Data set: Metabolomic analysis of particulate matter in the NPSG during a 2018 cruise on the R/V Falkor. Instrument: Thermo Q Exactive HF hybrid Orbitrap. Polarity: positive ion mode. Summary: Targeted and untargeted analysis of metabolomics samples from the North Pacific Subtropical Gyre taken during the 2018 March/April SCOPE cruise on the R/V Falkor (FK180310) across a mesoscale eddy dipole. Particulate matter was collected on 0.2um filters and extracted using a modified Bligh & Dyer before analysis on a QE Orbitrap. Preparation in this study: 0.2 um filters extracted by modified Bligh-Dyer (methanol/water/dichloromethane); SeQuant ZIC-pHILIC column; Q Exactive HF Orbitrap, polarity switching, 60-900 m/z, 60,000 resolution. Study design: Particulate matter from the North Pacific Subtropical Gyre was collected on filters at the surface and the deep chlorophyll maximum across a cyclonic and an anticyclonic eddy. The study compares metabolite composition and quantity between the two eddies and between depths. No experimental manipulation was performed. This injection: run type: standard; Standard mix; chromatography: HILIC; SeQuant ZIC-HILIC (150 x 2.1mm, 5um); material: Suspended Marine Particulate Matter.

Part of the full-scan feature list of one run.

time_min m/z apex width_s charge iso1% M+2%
12.34 82.014 5.5e6 248 - - -
12.34 87.092 2.4e6 4 - - -
12.34 122.007 2.2e6 4 1 11 12
12.34 104.107 2.1e6 5 - - -
12.34 143.082 1.4e6 4 - - -
12.34 353.936 1.4e6 8 - - -
12.34 74.097 1.3e6 24 - - -
12.34 101.071 9.7e5 4 - - -
12.34 132.102 7.6e5 4 - - -
12.34 83.015 7.6e5 247 - - -
12.34 312.041 7.5e5 23 - - -
12.34 309.041 6.7e5 4 - - -
12.34 124.087 6.7e5 8 - - -
12.34 61.040 6.4e5 90 - - -
12.34 97.065 6.0e5 8 - - -
12.34 355.934 5.6e5 173 - - -
12.34 73.077 5.5e5 7 - - -
12.34 367.094 5.0e5 4 - - -
12.34 126.066 4.1e5 4 - - -
12.34 183.102 4.1e5 8 - - -
12.34 103.087 4.0e5 4 - - -
12.34 111.092 3.8e5 4 - - -
12.34 75.056 3.8e5 4 - - -
12.34 85.077 3.7e5 5 - - -
12.34 296.046 3.7e5 23 - - -
12.34 130.098 3.6e5 4 - - -
12.34 98.072 3.6e5 4 - - -
12.34 97.077 3.5e5 4 - - -
12.34 130.086 3.2e5 4 - - -
12.34 126.103 3.2e5 5 - - -
12.34 89.071 3.1e5 4 - - -
12.34 73.532 3.0e5 493 - - -
12.35 102.022 5.3e5 39 - - -
12.43 123.081 5.6e5 8 - - -
12.59 143.048 1.4e6 706 - - -
12.61 123.081 5.6e5 38 - - -
12.67 102.022 4.5e5 9 - - -
12.70 223.075 9.8e5 12 1 7 5
12.71 92.037 6.2e5 22 - - -
12.77 82.538 7.7e5 18 - - -
12.86 85.029 3.2e5 11 - - -
12.88 324.129 6.7e5 10 1 15 -
12.89 92.037 5.1e5 11 - - -
12.89 205.071 4.2e5 10 1 8 -
12.96 74.097 6.0e5 51 - - -
13.02 231.983 3.3e5 242 - - -
13.23 584.089 4.5e5 12 1 17 -
13.24 405.010 3.6e5 10 1 11 -
13.26 92.037 5.5e5 21 - - -
13.38 118.035 3.2e5 196 - - -
13.39 123.081 5.7e5 21 - - -
13.47 166.046 1.8e6 54 - - -
13.47 142.052 1.1e6 706 - - -
13.47 82.538 7.6e5 36 - - -
13.48 102.022 5.7e5 52 - - -
13.48 92.037 5.2e5 8 - - -
13.53 122.007 4.8e5 4 - - -
13.54 292.984 3.9e5 12 - - -
13.56 123.081 5.0e5 5 - - -
13.57 364.065 3.2e5 18 - - -
13.59 74.097 5.7e5 6 - - -
13.65 118.035 3.3e5 16 1 16 -
13.66 92.037 5.4e5 11 - - -
13.68 102.022 5.0e5 6 - - -
13.68 122.007 4.9e5 11 - - -
13.87 118.035 3.1e5 14 - - -
13.92 286.001 3.2e5 33 - - -
13.93 348.967 6.7e5 33 - - -
13.93 260.988 3.2e5 33 1 28 -
13.95 123.081 6.1e5 24 - - -
14.01 248.022 1.9e6 11 - - -
14.01 294.975 1.0e6 14 1 16 23
14.01 368.942 8.5e5 13 1 14 25
14.01 363.015 6.0e5 9 - - -
14.01 230.995 5.8e5 11 - - -
14.01 366.909 5.3e5 14 - - -
14.01 293.991 5.1e5 14 1 14 20
14.01 252.964 4.6e5 14 1 15 19
14.01 478.010 4.5e5 10 - - -
14.01 448.899 3.7e5 13 1 16 32
14.01 333.968 3.3e5 14 - - -
14.02 244.024 1.4e7 25 1 14 17
14.02 202.997 1.4e7 27 1 11 15
14.02 276.964 6.7e6 16 1 13 20
14.02 465.926 5.6e6 13 1 17 32
14.02 133.028 5.6e6 13 - - -
14.02 391.958 4.3e6 13 1 17 25
14.02 221.008 4.0e6 23 1 13 16
14.02 350.932 3.1e6 14 1 16 25
14.02 317.991 2.6e6 15 1 16 20
14.02 420.901 1.6e6 18 1 31 38
14.02 580.920 1.5e6 11 1 19 34
14.02 494.869 1.5e6 14 1 31 46
14.02 260.001 1.1e6 23 - - -
14.02 265.003 1.1e6 29 - - -
14.02 218.975 1.1e6 27 - - -
14.02 695.914 1.0e6 11 1 24 45
14.02 292.942 8.8e5 16 - - -
14.02 161.970 5.3e5 28 1 12 -
14.02 367.959 4.6e5 13 1 17 25
14.02 593.003 3.2e5 10 - - -
14.02 251.991 3.1e5 33 - - -
14.02 511.895 3.1e5 14 1 33 45
14.02 481.903 3.1e5 13 - - -
14.05 384.934 9.7e5 26 1 34 -
14.05 810.908 3.1e5 9 1 24 59
14.07 114.559 5.1e5 387 - - -
14.08 92.037 5.3e5 55 - - -
14.10 179.981 4.5e5 24 - - -
14.11 363.960 5.1e5 27 - - -
14.11 97.065 3.5e5 55 - - -
14.14 250.988 1.5e7 33 - - -
14.14 284.004 9.9e5 34 1 28 -
14.14 242.977 8.0e5 33 - - -
14.14 123.081 6.8e5 24 - - -
14.14 691.102 4.1e5 14 1 31 -
14.14 223.977 3.9e5 31 - - -
14.14 386.931 3.4e5 26 - - -
14.16 268.014 1.0e6 35 - - -
14.34 224.979 4.3e5 34 - - -
14.40 166.046 1.6e6 54 - - -
14.64 241.019 4.7e5 344 - - -
14.69 74.097 6.3e5 104 1 6 -
14.70 182.031 1.6e6 431 - - -
14.70 225.021 1.4e6 432 - - -
14.70 118.035 3.2e5 13 - - -
14.72 313.000 1.1e6 432 1 31 -
14.85 123.081 5.3e5 12 - - -
14.85 227.018 4.3e5 431 - - -
14.85 114.092 4.1e5 83 1 8 -
14.87 189.160 2.0e7 18 1 9 -
14.87 181.031 6.7e6 431 - - -
14.90 130.086 5.4e5 19 1 7 -
15.02 123.080 5.5e5 12 - - -
15.02 118.035 3.3e5 16 - - -
15.03 183.028 1.9e6 431 - - -
15.03 199.041 1.2e6 391 - - -
15.03 114.092 4.0e5 12 - - -
15.05 239.021 1.1e6 351 - - -
15.06 201.039 3.6e5 391 1 15 -
15.12 114.092 3.6e5 27 - - -
15.17 82.538 7.7e5 126 - - -
15.28 123.081 5.2e5 7 - - -
15.31 269.011 7.0e5 432 - - -
15.37 123.081 5.4e5 12 - - -
15.37 92.037 4.5e5 51 - - -
15.40 135.102 3.2e5 79 - - -
15.41 166.046 1.9e6 91 - - -
15.50 122.007 5.1e5 112 - - -
15.56 74.097 6.5e5 84 - - -
15.59 123.081 5.3e5 51 - - -
15.61 118.065 3.4e5 185 - - -
15.61 97.065 3.2e5 43 - - -
15.70 240.022 4.5e5 351 - - -
15.77 140.004 1.0e6 432 - - -
15.79 114.092 4.1e5 35 - - -
15.79 226.021 3.5e5 378 - - -
16.21 314.997 3.2e5 432 - - -
16.22 170.068 1.9e6 19 2 14 -
16.22 114.092 3.8e5 25 - - -
16.44 118.087 9.7e5 449 - - -
16.44 122.007 7.0e5 38 - - -
16.44 123.081 5.4e5 12 - - -
16.44 202.997 4.6e5 5 - - -
16.44 189.160 3.2e5 4 - - -
16.63 123.081 4.6e5 13 - - -
16.63 114.092 4.2e5 13 - - -
16.68 92.037 3.6e5 24 - - -
16.83 123.081 4.9e5 14 - - -
16.84 74.097 6.0e5 39 - - -
16.93 122.007 5.1e5 40 - - -
16.95 114.092 3.9e5 28 - - -
17.18 123.081 5.0e5 25 - - -
17.31 197.008 1.1e6 433 - - -
17.42 180.044 3.2e5 423 - - -
17.57 175.119 9.3e5 23 1 6 -
17.61 74.097 5.9e5 36 - - -
17.61 114.092 4.3e5 17 - - -
17.63 166.046 1.7e6 109 - - -
17.67 92.037 3.5e5 198 - - -
17.96 123.081 4.9e5 63 - - -
17.96 118.035 4.4e5 180 - - -
18.07 74.097 5.3e5 4 - - -
18.13 74.097 5.1e5 5 - - -
18.26 114.092 4.2e5 62 - - -
18.37 142.054 3.4e5 451 - - -
18.53 166.046 1.8e6 51 - - -
18.53 123.081 4.0e5 10 - - -
18.55 74.097 6.3e5 40 - - -
18.61 61.040 8.8e5 492 - - -
18.66 155.982 9.6e5 432 - - -
18.73 123.081 4.3e5 26 - - -
18.87 74.097 6.0e5 70 - - -
19.20 139.018 3.2e6 445 - - -
19.21 231.983 3.3e5 377 - - -
19.26 122.007 5.7e5 109 - - -
19.32 122.007 5.9e5 4 1 4 -
19.35 123.081 4.1e5 48 - - -
19.41 114.092 3.5e5 5 - - -
19.46 166.046 1.6e6 32 - - -
19.64 114.092 3.8e5 15 - - -
19.65 166.046 1.5e6 15 - - -
19.74 114.092 3.7e5 9 - - -
19.79 166.046 1.6e6 9 - - -
20.03 114.092 4.1e5 18 - - -
20.03 135.102 3.7e5 285 - - -
20.06 123.081 3.8e5 15 - - -
20.17 123.081 3.6e5 40 - - -
20.24 114.092 4.2e5 21 - - -
20.38 120.973 3.6e5 24 - - -
20.55 120.972 4.3e5 11 - - -
20.58 114.092 4.1e5 7 1 8 -
20.62 124.004 3.1e5 68 - - -
20.74 166.046 1.4e6 68 - - -
20.74 118.035 5.6e5 162 - - -
20.74 122.097 4.8e5 52 - - -
20.77 114.092 4.1e5 51 - - -
20.87 123.081 3.5e5 42 - - -
20.91 74.097 5.9e5 91 - - -
21.12 160.012 3.2e5 431 - - -
21.23 97.992 3.2e6 440 - - -
21.30 100.025 5.3e6 432 1 14 17
21.30 158.015 1.1e6 432 - - -
21.30 143.030 3.2e5 292 - - -
21.34 118.035 6.4e5 44 1 14 -
21.43 166.046 1.4e6 9 - - -
21.46 237.987 4.3e5 115 - - -
21.49 123.007 4.4e5 12 - - -
21.50 122.007 3.6e6 84 1 2 15
21.50 128.954 1.7e6 4 - - -
21.50 120.973 1.2e6 5 1 10 13
21.50 62.982 7.7e5 4 - - -
21.50 186.944 7.2e5 4 1 12 -
21.50 163.033 4.2e5 10 - - -
21.50 96.958 3.6e5 9 - - -
21.50 219.989 3.1e5 5 - - -
21.50 137.984 3.1e5 11 - - -
21.52 85.077 3.6e7 3 - - -
21.52 87.092 2.1e7 3 - - -
21.52 103.087 2.1e7 3 - - -
21.52 111.092 1.3e7 3 - - -
21.52 112.087 1.2e7 3 - - -
21.52 110.072 2.2e6 3 - - -
21.52 70.066 2.1e6 4 - - -
21.52 122.072 2.0e6 3 - - -
21.52 109.076 1.9e6 4 - - -
21.52 82.538 1.4e6 129 - - -
21.52 89.071 1.4e6 3 - - -
21.52 165.114 1.1e6 3 - - -
21.52 163.098 6.5e5 4 - - -
21.52 69.045 3.2e5 4 - - -
21.58 74.061 2.0e6 7 - - -
21.58 71.061 1.8e6 5 - - -
21.58 72.069 1.8e6 6 - - -
21.58 73.077 1.7e6 7 - - -
21.58 81.045 6.2e5 7 - - -
